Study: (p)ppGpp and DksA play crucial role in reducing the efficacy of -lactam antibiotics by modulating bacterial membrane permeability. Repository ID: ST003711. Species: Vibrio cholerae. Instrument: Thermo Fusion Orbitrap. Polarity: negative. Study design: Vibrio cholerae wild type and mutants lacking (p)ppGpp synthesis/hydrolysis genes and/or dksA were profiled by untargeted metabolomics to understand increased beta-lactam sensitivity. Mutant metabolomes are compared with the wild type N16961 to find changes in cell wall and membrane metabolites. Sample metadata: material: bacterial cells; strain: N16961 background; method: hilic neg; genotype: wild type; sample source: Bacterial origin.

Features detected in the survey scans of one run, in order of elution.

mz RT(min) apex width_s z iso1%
304.9728 7.43 2.6e4 12 - -
676.9647 7.43 2.6e4 11 - -
305.0914 7.43 2.5e4 11 - -
799.9703 7.43 2.4e4 11 - -
942.9421 7.43 2.2e4 16 - -
623.9826 7.43 2.2e4 16 - -
635.9631 7.43 2.0e4 16 - -
140.9786 7.43 1.9e4 18 - -
758.9671 7.43 1.8e4 14 - -
587.4763 7.43 1.6e4 12 - -
960.9635 7.43 1.4e4 11 - -
141.0587 7.43 1.3e4 19 - -
141.0604 7.43 1.2e4 12 - -
576.9522 7.46 2.8e4 19 - -
500.9771 7.46 2.5e4 5 - -
794.9664 7.46 2.1e4 16 - -
494.9491 7.46 1.8e4 7 - -
418.9744 7.46 1.7e4 5 - -
200.9726 7.46 1.6e4 19 - -
426.9616 7.49 5.0e4 11 - -
232.9656 7.49 2.1e4 5 - -
630.9606 7.49 2.0e4 7 - -
238.9682 7.49 2.0e4 11 - -
346.9740 7.49 1.8e4 5 - -
468.9460 7.49 1.7e4 5 - -
336.9711 7.49 1.3e4 11 - -
264.9709 7.49 1.0e4 9 - -
344.9584 7.52 4.3e4 11 - -
384.9508 7.52 1.8e4 9 - -
100.9855 7.52 1.6e4 9 - -
466.9539 7.52 1.4e4 7 - -
304.9401 7.52 1.2e4 9 - -
101.9807 7.52 9.8e3 19 - -
264.9535 7.52 5.4e3 18 - -
540.9699 7.52 5.3e3 14 - -
220.9446 7.55 2.5e4 18 - -
302.9478 7.55 1.7e4 11 - -
402.9170 7.55 1.3e4 12 - -
222.9368 7.55 1.3e4 14 - -
74.9617 7.55 1.1e4 25 - -
